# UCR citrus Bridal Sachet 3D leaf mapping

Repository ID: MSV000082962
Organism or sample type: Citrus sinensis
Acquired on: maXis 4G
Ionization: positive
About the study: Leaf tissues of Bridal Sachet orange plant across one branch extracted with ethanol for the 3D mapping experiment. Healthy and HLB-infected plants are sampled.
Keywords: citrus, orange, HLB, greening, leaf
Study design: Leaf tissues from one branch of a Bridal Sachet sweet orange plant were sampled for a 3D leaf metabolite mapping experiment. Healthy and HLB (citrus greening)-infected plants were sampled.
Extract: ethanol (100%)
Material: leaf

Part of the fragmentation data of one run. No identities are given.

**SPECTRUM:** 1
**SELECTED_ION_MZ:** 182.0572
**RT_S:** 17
(182.056 100)
(123.041 13)
(165.064 12)
(135.062 10)
(110.038 9)
(137.029 9)
(81.029 8)
(98.897 7)
(113.958 6)
(130.080 6)
(134.993 6)
(111.912 5)
$$$$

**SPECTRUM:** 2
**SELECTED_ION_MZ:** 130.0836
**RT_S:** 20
(130.084 100)
(84.077 34)
(86.095 10)
(112.073 9)
$$$$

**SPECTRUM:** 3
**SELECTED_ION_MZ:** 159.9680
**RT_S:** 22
(159.966 100)
(104.012 52)
(141.960 52)
(89.939 30)
(113.959 23)
(88.928 16)
$$$$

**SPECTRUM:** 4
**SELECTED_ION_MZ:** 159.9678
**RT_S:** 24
(159.970 100)
(141.956 44)
(150.017 42)
(108.952 41)
(131.023 37)
(120.040 35)
(98.979 28)
(113.958 24)
(133.086 14)
$$$$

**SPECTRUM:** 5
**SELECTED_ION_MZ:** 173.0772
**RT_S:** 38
(173.076 100)
(162.035 25)
(132.955 13)
(144.003 12)
(84.957 10)
(116.978 9)
(150.013 9)
(123.072 8)
(102.968 7)
(162.002 6)
(153.963 5)
$$$$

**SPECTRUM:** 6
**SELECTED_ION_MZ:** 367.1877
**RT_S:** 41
(367.191 100)
(160.074 22)
(322.132 12)
(323.132 6)
(351.126 4)
(134.054 3)
(111.123 3)
(169.105 3)
(296.108 3)
(365.679 3)
(269.980 3)
(326.962 3)
(365.285 3)
(270.076 2)
(294.939 2)
(365.106 2)
$$$$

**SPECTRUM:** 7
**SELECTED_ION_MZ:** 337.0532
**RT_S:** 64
(337.057 100)
(319.060 14)
(109.025 11)
(204.962 8)
(327.039 8)
(295.071 7)
(334.988 6)
(158.998 6)
(241.039 6)
$$$$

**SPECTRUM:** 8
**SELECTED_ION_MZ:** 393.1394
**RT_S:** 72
(393.137 100)
(231.082 13)
(128.070 10)
(148.094 9)
(147.029 9)
(375.204 8)
(349.045 7)
(83.043 7)
(145.044 6)
(305.121 6)
(339.088 6)
(175.061 6)
(348.154 6)
(105.030 6)
(164.044 6)
(190.084 6)
(377.105 6)
(391.114 6)
(85.019 5)
(305.024 5)
(134.973 4)
(295.089 4)
(234.067 4)
(189.076 4)
(335.122 4)
$$$$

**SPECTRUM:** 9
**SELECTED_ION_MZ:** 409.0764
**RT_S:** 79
(409.079 100)
(177.051 44)
(233.027 39)
(407.151 30)
(220.152 19)
(250.999 19)
(83.045 17)
(245.065 17)
(324.993 13)
(127.044 13)
(245.103 12)
(145.050 12)
(188.078 12)
(167.053 11)
(191.140 11)
(210.112 10)
(227.171 9)
(108.954 9)
(206.971 9)
(187.076 8)
(254.988 8)
(281.070 8)
(128.043 8)
(228.097 8)
(310.061 8)
(321.094 8)
(167.036 7)
(237.032 7)
$$$$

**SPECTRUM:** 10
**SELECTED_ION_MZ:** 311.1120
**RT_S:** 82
(91.050 100)
(83.044 81)
(311.113 54)
(177.056 27)
(137.058 19)
(101.054 18)
(218.062 17)
(133.053 16)
(105.033 15)
(183.098 15)
(85.024 14)
(139.001 14)
(151.031 14)
(146.033 13)
(257.085 13)
(233.068 13)
(171.047 12)
(203.073 12)
(229.086 12)
(194.027 12)
(293.071 12)
(117.069 11)
(265.089 11)
(92.050 10)
(121.062 10)
(177.088 10)
(215.059 10)
(157.994 9)
$$$$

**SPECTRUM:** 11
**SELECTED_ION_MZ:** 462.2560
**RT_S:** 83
(283.176 100)
(462.254 16)
(89.055 8)
(284.180 6)
(177.114 4)
(133.082 4)
(265.165 4)
$$$$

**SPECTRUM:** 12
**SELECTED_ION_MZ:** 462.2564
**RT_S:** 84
(283.176 100)
(462.254 23)
(284.177 12)
(133.085 6)
(89.054 5)
(177.111 5)
(305.149 5)
(239.152 3)
(283.129 3)
(305.667 2)
(375.873 2)
$$$$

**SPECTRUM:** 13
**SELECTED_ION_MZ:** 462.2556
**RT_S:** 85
(283.175 100)
(462.258 19)
(284.172 15)
(133.084 14)
(89.055 11)
(177.113 5)
(285.178 5)
(177.054 5)
(127.035 4)
(85.023 4)
(187.138 3)
(280.132 3)
(446.151 3)
(234.133 2)
(107.065 2)
(128.068 2)
(143.070 2)
$$$$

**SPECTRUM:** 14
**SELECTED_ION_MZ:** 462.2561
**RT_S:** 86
(283.176 100)
(462.256 17)
(284.179 12)
(133.084 11)
(89.056 7)
(134.086 3)
(305.161 3)
(265.154 2)
(239.148 2)
$$$$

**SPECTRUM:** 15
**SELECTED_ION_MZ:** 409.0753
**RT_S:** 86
(409.079 100)
(233.025 27)
(177.054 18)
(407.200 9)
(281.100 7)
(199.039 6)
(112.075 6)
(178.992 6)
(187.056 6)
(86.063 5)
(214.988 5)
(177.078 4)
(288.050 4)
(134.989 4)
(135.040 4)
(145.044 4)
(136.023 4)
(138.091 4)
(249.135 4)
(293.013 4)
(316.050 4)
(392.111 4)
(117.034 3)
(200.039 3)
(233.146 3)
(281.981 3)
(333.113 3)
(145.021 3)
$$$$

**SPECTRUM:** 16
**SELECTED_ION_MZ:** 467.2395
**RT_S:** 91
(467.240 100)
(160.067 12)
(465.225 10)
(220.123 9)
(161.082 6)
(169.119 6)
(291.220 6)
(301.060 6)
(256.067 6)
(363.082 6)
(449.241 6)
(280.082 5)
(247.131 5)
(329.067 5)
(83.047 5)
(329.120 5)
(446.151 5)
(273.096 5)
(305.028 5)
(194.023 5)
(244.088 5)
(278.100 5)
(287.046 5)
(349.184 5)
(298.999 4)
(451.218 4)
(116.068 4)
(271.154 4)
$$$$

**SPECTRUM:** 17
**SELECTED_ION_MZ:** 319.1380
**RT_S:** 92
(319.138 100)
(261.130 14)
(105.031 12)
(277.131 10)
(181.089 6)
(317.138 6)
(163.073 6)
(269.133 6)
(172.071 5)
(201.067 5)
(132.022 4)
(235.087 4)
(302.124 4)
(193.000 3)
(177.052 3)
(232.085 3)
(252.197 3)
(254.108 3)
(202.047 3)
(226.094 3)
$$$$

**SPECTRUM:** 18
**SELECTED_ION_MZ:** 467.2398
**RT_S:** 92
(467.242 100)
(160.077 14)
(161.075 5)
(287.054 5)
(465.189 4)
(425.058 4)
(233.044 4)
(289.048 4)
(145.029 4)
(421.119 4)
(115.051 3)
(135.112 3)
(305.142 3)
(309.036 3)
(216.977 3)
(200.114 3)
(228.098 3)
(290.122 3)
(129.066 3)
(186.052 3)
(237.010 3)
(262.132 3)
(448.189 3)
(236.134 2)
(259.105 2)
(362.154 2)
(143.071 2)
(213.071 2)
$$$$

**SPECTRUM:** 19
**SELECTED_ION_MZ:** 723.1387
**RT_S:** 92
(409.073 100)
(177.055 60)
(199.039 36)
(233.026 31)
(410.074 26)
(337.051 16)
(231.051 12)
(337.074 12)
(145.025 12)
(146.030 10)
(353.018 10)
(432.047 9)
(378.062 8)
(557.185 8)
(293.072 8)
(317.158 8)
(178.052 8)
(85.027 7)
(334.999 7)
(427.147 7)
(277.089 7)
(397.052 7)
(617.044 7)
(338.062 7)
(351.131 7)
(130.052 6)
(207.066 6)
(232.987 6)
$$$$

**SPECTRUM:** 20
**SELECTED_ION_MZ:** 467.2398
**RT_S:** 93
(467.240 100)
(160.073 10)
(443.051 4)
(258.084 4)
(145.025 3)
(284.132 3)
(159.023 3)
(436.663 3)
(465.187 3)
(170.058 3)
(81.063 2)
(187.131 2)
(304.097 2)
(200.101 2)
(305.028 2)
(465.225 2)
(127.038 2)
(178.062 2)
(209.011 2)
(145.044 2)
(170.097 2)
(177.049 2)
(202.090 2)
(247.086 2)
(277.128 2)
(401.053 2)
(404.173 2)
(457.996 2)
$$$$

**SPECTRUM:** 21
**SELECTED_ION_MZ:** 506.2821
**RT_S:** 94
(327.203 100)
(506.278 28)
(133.081 12)
(328.207 12)
(89.055 7)
(177.109 4)
(283.178 2)
(87.039 2)
$$$$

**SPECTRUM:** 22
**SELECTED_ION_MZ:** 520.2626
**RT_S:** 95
(341.182 100)
(520.260 54)
(103.034 14)
(89.055 12)
(363.156 11)
(342.187 11)
(133.083 8)
(177.108 7)
(131.068 4)
(295.179 4)
(341.137 4)
(145.046 3)
(148.076 3)
(507.991 3)
(177.054 3)
(205.121 3)
(116.071 3)
(147.062 2)
(282.030 2)
(347.046 2)
(204.083 2)
(443.022 2)
(207.076 2)
(221.138 2)
(467.215 2)
$$$$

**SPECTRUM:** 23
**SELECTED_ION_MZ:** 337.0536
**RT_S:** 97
(337.058 100)
(105.033 17)
(296.151 16)
(335.045 13)
(203.074 11)
(138.048 10)
(85.025 10)
(95.069 9)
(232.098 9)
(320.114 9)
(132.030 8)
(196.064 8)
(316.122 8)
(299.100 8)
(320.045 8)
(127.049 7)
(295.727 7)
(128.005 7)
(311.116 7)
(309.030 6)
(147.042 6)
(269.038 5)
(144.993 4)
$$$$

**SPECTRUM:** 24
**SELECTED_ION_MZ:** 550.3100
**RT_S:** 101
(371.230 100)
(550.310 48)
(372.230 20)
(133.083 9)
(177.112 8)
(89.054 7)
(134.087 4)
(177.060 4)
(207.060 3)
(371.176 3)
(373.231 3)
(353.225 3)
(178.124 2)
(283.177 2)
(178.057 2)
$$$$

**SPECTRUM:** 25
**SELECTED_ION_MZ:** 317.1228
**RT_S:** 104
(317.122 100)
(105.030 12)
(301.133 11)
(106.032 8)
(149.056 8)
(175.998 8)
(181.123 7)
(225.102 7)
(180.079 6)
(306.881 6)
(258.038 6)
(183.100 6)
(108.949 5)
(226.111 4)
(315.199 4)
(231.082 4)
(260.864 4)
(297.187 4)
(101.015 3)
(313.770 3)
$$$$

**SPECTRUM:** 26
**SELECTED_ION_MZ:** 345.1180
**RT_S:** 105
(345.119 100)
(311.076 19)
(301.138 9)
(133.046 9)
(249.119 8)
(159.062 7)
(222.041 7)
(289.254 7)
(327.203 7)
(119.082 6)
(265.083 6)
(167.102 6)
(171.120 6)
(195.973 5)
(146.059 5)
(194.992 5)
(158.975 5)
(343.183 5)
(110.968 4)
(175.116 4)
(107.046 3)
(292.155 3)
$$$$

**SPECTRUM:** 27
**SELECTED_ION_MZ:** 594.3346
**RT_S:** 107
(415.252 100)
(594.334 66)
(133.083 22)
(177.109 21)
(327.209 20)
(416.260 15)
(325.062 13)
(265.159 10)
(529.146 10)
(577.173 10)
(379.086 10)
(89.055 9)
(349.071 9)
(335.094 8)
(437.232 8)
(559.142 8)
(295.061 7)
(323.101 7)
(187.974 7)
(228.079 7)
(421.089 7)
(481.078 7)
(553.235 7)
(195.045 6)
(309.095 6)
(539.283 6)
(296.062 6)
(559.215 6)
$$$$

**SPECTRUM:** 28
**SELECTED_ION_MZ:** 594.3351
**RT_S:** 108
(577.157 100)
(594.336 97)
(415.255 92)
(325.071 89)
(457.115 82)
(337.070 71)
(475.126 54)
(559.144 45)
(379.079 43)
(409.092 43)
(355.086 41)
(295.058 38)
(133.083 36)
(578.159 33)
(439.101 32)
(349.070 32)
(416.258 30)
(421.090 30)
(391.083 25)
(365.109 24)
(499.119 24)
(307.064 23)
(351.088 23)
(321.076 23)
(541.130 22)
(89.055 22)
(296.066 19)
(380.083 18)
$$$$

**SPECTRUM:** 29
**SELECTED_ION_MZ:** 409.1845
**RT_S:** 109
(407.189 100)
(409.184 70)
(349.187 12)
(199.035 7)
(127.039 6)
(124.113 5)
(203.050 5)
(144.986 5)
(85.026 5)
(229.119 5)
(237.071 5)
(149.058 4)
(407.115 4)
(125.120 4)
(233.024 4)
(305.162 4)
(223.139 4)
(299.021 4)
(305.115 4)
(332.128 4)
(339.117 4)
(159.025 4)
(289.997 4)
(207.138 4)
(248.129 4)
(350.180 3)
(348.140 3)
(158.994 3)
$$$$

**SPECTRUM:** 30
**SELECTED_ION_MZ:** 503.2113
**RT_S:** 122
(503.214 100)
(207.066 50)
(175.039 26)
(369.115 12)
(147.042 8)
(177.053 7)
(119.042 5)
(273.074 4)
(291.141 4)
(227.190 4)
(258.054 4)
(148.052 4)
(180.062 4)
(304.056 4)
(285.103 4)
(237.158 4)
(275.058 4)
(174.128 3)
(147.118 3)
(486.189 3)
(500.705 3)
(169.061 3)
(241.059 3)
(312.169 3)
(483.227 3)
(118.059 3)
(176.042 3)
(323.080 3)
$$$$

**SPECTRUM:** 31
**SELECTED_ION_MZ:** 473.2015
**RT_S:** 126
(459.284 100)
(133.081 27)
(177.116 12)
(460.286 11)
(207.066 10)
(89.054 9)
(177.051 8)
(444.086 7)
(471.224 6)
(183.146 6)
(372.236 6)
(354.090 5)
(199.032 5)
(222.114 5)
(178.117 4)
(83.044 4)
(323.123 4)
(315.092 4)
(325.107 4)
(354.218 4)
(454.164 4)
(273.165 4)
(397.135 4)
(408.023 4)
(87.039 3)
(149.020 3)
(215.065 3)
(221.140 3)
$$$$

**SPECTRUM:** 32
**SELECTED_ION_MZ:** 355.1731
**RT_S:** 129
(355.175 100)
(263.080 12)
(187.086 11)
(221.093 10)
(313.976 9)
(119.047 9)
(91.052 8)
(191.111 8)
(185.059 8)
(251.033 7)
(149.059 7)
(249.081 6)
(119.086 6)
(252.034 6)
(236.047 5)
(160.055 5)
(233.060 5)
(109.018 5)
(265.126 5)
(180.078 4)
(325.297 3)
$$$$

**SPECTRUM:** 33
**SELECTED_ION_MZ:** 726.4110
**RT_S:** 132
(726.409 100)
(133.083 27)
(547.333 27)
(724.350 25)
(459.280 19)
(685.327 17)
(207.063 11)
(396.171 10)
(125.054 9)
(371.114 8)
(187.068 8)
(258.108 7)
(547.697 7)
(177.113 7)
(387.146 7)
(723.279 7)
(272.138 7)
(89.053 7)
(469.136 7)
(546.217 7)
(133.005 6)
(180.081 6)
(206.119 6)
(688.316 6)
(134.068 6)
(161.104 6)
(250.062 6)
(533.317 6)
$$$$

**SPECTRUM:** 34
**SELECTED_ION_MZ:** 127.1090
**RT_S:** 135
(109.098 100)
(127.111 27)
(99.112 11)
$$$$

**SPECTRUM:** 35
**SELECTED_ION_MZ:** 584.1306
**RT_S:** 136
(437.091 100)
(455.093 90)
(584.126 79)
(387.045 72)
(335.056 38)
(417.040 38)
(284.070 37)
(405.052 36)
(458.090 36)
(313.073 35)
(314.073 30)
(399.049 28)
(283.058 24)
(389.057 22)
(369.038 21)
(221.054 19)
(309.080 19)
(509.105 19)
(422.046 18)
(566.162 18)
(397.084 18)
(416.099 18)
(441.046 18)
(518.103 18)
(115.036 17)
(365.066 17)
(177.049 17)
(350.066 17)
$$$$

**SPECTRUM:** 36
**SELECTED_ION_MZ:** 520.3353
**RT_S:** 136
(503.308 100)
(520.339 72)
(133.083 58)
(177.108 21)
(89.057 20)
(504.309 20)
(309.197 9)
(90.059 6)
(265.158 6)
(327.206 4)
(272.122 4)
(223.063 4)
(265.192 4)
(327.077 4)
(369.024 4)
(504.388 4)
(485.153 3)
(178.058 3)
(221.129 3)
(127.033 3)
(131.066 3)
(201.015 3)
(295.059 3)
(459.272 3)
(178.117 3)
(239.146 3)
(415.266 3)
(498.488 3)
$$$$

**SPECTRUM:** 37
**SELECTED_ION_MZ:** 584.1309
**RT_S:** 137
(584.132 100)
(455.097 81)
(313.078 63)
(437.091 49)
(490.081 38)
(565.165 38)
(177.057 34)
(433.113 34)
(397.104 25)
(420.029 25)
(416.088 24)
(581.313 24)
(372.012 23)
(526.142 23)
(302.160 21)
(539.135 21)
(306.057 20)
(373.059 20)
(524.620 20)
(566.160 20)
(375.105 19)
(230.051 18)
(353.094 18)
(387.046 18)
(416.119 18)
(355.093 18)
(405.049 18)
(244.065 16)
$$$$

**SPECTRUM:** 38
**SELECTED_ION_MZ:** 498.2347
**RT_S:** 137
(498.236 100)
(152.070 27)
(289.056 22)
(170.080 20)
(480.216 15)
(231.114 14)
(89.052 13)
(200.104 13)
(495.170 12)
(322.146 11)
(300.158 11)
(495.200 11)
(444.111 10)
(246.110 10)
(169.096 9)
(397.137 8)
(183.098 8)
(337.113 8)
(455.197 8)
(125.079 7)
(323.098 7)
(134.058 7)
(280.115 7)
(319.150 7)
(387.044 7)
(467.856 7)
(133.025 6)
(153.069 6)
$$$$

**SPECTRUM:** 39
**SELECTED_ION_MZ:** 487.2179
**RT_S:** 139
(487.223 100)
(307.130 13)
(451.175 10)
(273.149 10)
(410.085 9)
(429.163 9)
(193.074 8)
(292.166 8)
(177.057 8)
(442.217 8)
(207.067 7)
(379.104 7)
(220.080 7)
(311.170 7)
(149.096 7)
(239.131 7)
(291.159 7)
(349.131 7)
(354.215 7)
(124.079 6)
(325.195 6)
(442.084 6)
(167.066 6)
(192.065 6)
(368.104 6)
(402.174 6)
(98.972 5)
(167.152 5)
$$$$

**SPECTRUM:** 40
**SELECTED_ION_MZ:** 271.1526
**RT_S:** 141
(271.152 100)
(137.080 4)
(221.066 4)
(179.033 4)
(247.076 4)
(137.017 3)
(234.110 3)
(85.035 2)
(124.077 2)
(127.041 2)
$$$$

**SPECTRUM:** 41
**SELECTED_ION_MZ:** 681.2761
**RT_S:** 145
(337.142 100)
(319.129 82)
(301.117 53)
(259.108 34)
(338.139 33)
(320.126 31)
(273.116 30)
(260.113 22)
(204.067 21)
(313.123 17)
(472.701 16)
(186.092 16)
(227.062 15)
(317.092 15)
(242.093 15)
(271.119 15)
(319.091 15)
(275.148 15)
(319.276 15)
(544.206 15)
(319.169 14)
(385.172 14)
(547.556 14)
(353.120 14)
(187.085 13)
(261.754 13)
(581.199 13)
(243.064 12)
$$$$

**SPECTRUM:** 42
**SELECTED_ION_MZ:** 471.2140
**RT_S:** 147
(471.214 100)
(160.076 40)
(426.156 28)
(449.089 20)
(231.045 18)
(303.094 18)
(127.036 15)
(333.102 14)
(249.084 13)
(207.134 13)
(145.052 12)
(240.064 12)
(427.110 11)
(159.023 11)
(316.067 11)
(325.148 11)
(139.111 11)
(325.078 11)
(267.079 10)
(427.161 10)
(170.022 10)
(240.249 10)
(315.052 10)
(97.063 9)
(133.065 9)
(253.082 9)
(293.140 9)
(308.140 9)
$$$$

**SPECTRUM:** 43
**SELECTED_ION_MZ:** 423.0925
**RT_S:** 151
(423.096 100)
(188.074 16)
(421.192 14)
(416.107 12)
(160.046 11)
(197.031 11)
(329.084 10)
(420.680 10)
(200.101 8)
(227.047 8)
(328.120 8)
(141.095 8)
(267.011 8)
(414.201 8)
(293.076 7)
(421.039 7)
(161.045 7)
(345.939 7)
(225.149 7)
(402.176 7)
(282.055 6)
(237.180 6)
(420.013 5)
(177.056 5)
(377.095 5)
(371.072 5)
(242.119 4)
(391.157 4)
$$$$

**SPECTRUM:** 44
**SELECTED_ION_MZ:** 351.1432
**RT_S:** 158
(351.142 100)
(247.132 74)
(126.997 43)
(265.139 15)
(266.143 8)
(221.063 6)
(225.048 5)
(93.065 5)
(133.059 5)
(128.001 4)
(191.061 4)
(248.133 4)
(347.080 4)
(223.988 4)
(243.143 4)
(333.181 4)
(243.048 4)
(197.072 4)
(107.086 3)
(127.035 3)
(257.932 3)
(261.065 3)
$$$$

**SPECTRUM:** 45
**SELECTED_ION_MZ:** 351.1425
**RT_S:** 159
(351.142 100)
(247.131 96)
(126.998 38)
(265.141 10)
(327.077 8)
(248.136 7)
(349.165 7)
(271.055 6)
(247.091 5)
(272.061 5)
(309.069 4)
(179.975 4)
(229.110 4)
(193.022 3)
(291.029 3)
(247.003 3)
(278.078 3)
(201.160 3)
(264.101 3)
(133.097 3)
(246.076 3)
(293.067 3)
(128.008 3)
(161.012 2)
(195.135 2)
(170.085 2)
(289.059 2)
(329.036 2)
$$$$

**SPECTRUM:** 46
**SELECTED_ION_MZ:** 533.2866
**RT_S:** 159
(533.285 100)
(207.063 17)
(121.098 11)
(206.042 9)
(118.084 9)
(237.024 9)
(225.072 8)
(224.085 8)
(459.052 8)
(251.168 8)
(203.183 7)
(225.189 7)
(240.107 7)
(425.066 7)
(132.070 7)
(321.253 7)
(298.150 6)
(299.126 6)
(325.074 6)
(160.055 6)
(162.924 6)
(328.972 6)
(369.106 6)
(312.158 6)
(372.166 6)
(86.000 6)
(103.070 6)
(142.061 6)
$$$$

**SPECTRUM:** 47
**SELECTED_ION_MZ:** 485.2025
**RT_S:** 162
(485.206 100)
(317.068 18)
(177.054 16)
(127.032 16)
(414.117 13)
(149.022 11)
(199.147 11)
(214.109 11)
(483.236 10)
(133.097 10)
(160.080 10)
(219.085 10)
(219.165 10)
(391.042 10)
(483.199 10)
(203.087 9)
(401.088 9)
(318.097 9)
(362.101 8)
(119.073 8)
(124.042 8)
(169.122 8)
(228.030 8)
(457.067 8)
(467.211 8)
(134.087 8)
(177.101 8)
(197.049 8)
$$$$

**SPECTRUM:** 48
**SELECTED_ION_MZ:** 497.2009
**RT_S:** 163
(497.205 100)
(453.203 30)
(173.013 17)
(301.092 15)
(454.213 14)
(189.107 12)
(494.266 12)
(177.172 11)
(107.083 11)
(174.136 10)
(453.078 10)
(288.141 9)
(175.108 9)
(235.164 9)
(406.841 9)
(167.141 9)
(297.248 9)
(127.038 8)
(250.105 8)
(133.099 8)
(265.092 8)
(289.103 8)
(296.257 8)
(347.085 8)
(352.153 8)
(455.214 8)
(319.244 8)
(337.166 8)
$$$$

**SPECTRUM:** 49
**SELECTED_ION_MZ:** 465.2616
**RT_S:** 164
(465.260 100)
(160.074 19)
(301.071 6)
(421.206 5)
(420.207 5)
(145.098 5)
(265.077 4)
(189.087 4)
(105.014 4)
(421.166 4)
(381.048 4)
(117.086 4)
(185.036 3)
(463.146 3)
(352.102 3)
(323.088 3)
(153.088 3)
(284.122 3)
(199.144 3)
(291.161 3)
(317.073 3)
(325.122 3)
(351.152 3)
(317.207 3)
(343.147 3)
(111.042 3)
(335.098 3)
(375.166 3)
$$$$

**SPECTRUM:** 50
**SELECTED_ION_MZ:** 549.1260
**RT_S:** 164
(549.129 100)
(343.083 47)
(313.070 29)
(367.086 13)
(505.149 12)
(325.070 12)
(314.086 10)
(344.089 10)
(282.056 9)
(310.041 9)
(409.090 9)
(428.107 9)
(173.132 8)
(328.053 8)
(165.024 8)
(469.141 8)
(151.049 7)
(231.040 7)
(373.096 7)
(328.075 7)
(363.039 7)
(146.062 7)
(270.063 7)
(356.091 7)
(493.318 6)
(217.040 6)
(311.048 6)
(361.249 6)
$$$$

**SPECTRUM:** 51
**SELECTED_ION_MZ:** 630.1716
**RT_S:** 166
(303.087 100)
(476.119 29)
(465.142 24)
(449.148 20)
(630.169 19)
(304.089 17)
(153.017 16)
(129.053 14)
(177.053 13)
(85.026 8)
(147.062 8)
(377.057 7)
(395.066 7)
(431.136 4)
(331.097 4)
(305.096 4)
(359.043 4)
(483.114 4)
(479.132 3)
(345.093 3)
(450.149 3)
(171.028 3)
(419.068 3)
(263.056 3)
(477.112 3)
(503.096 2)
(195.028 2)
(611.192 2)
$$$$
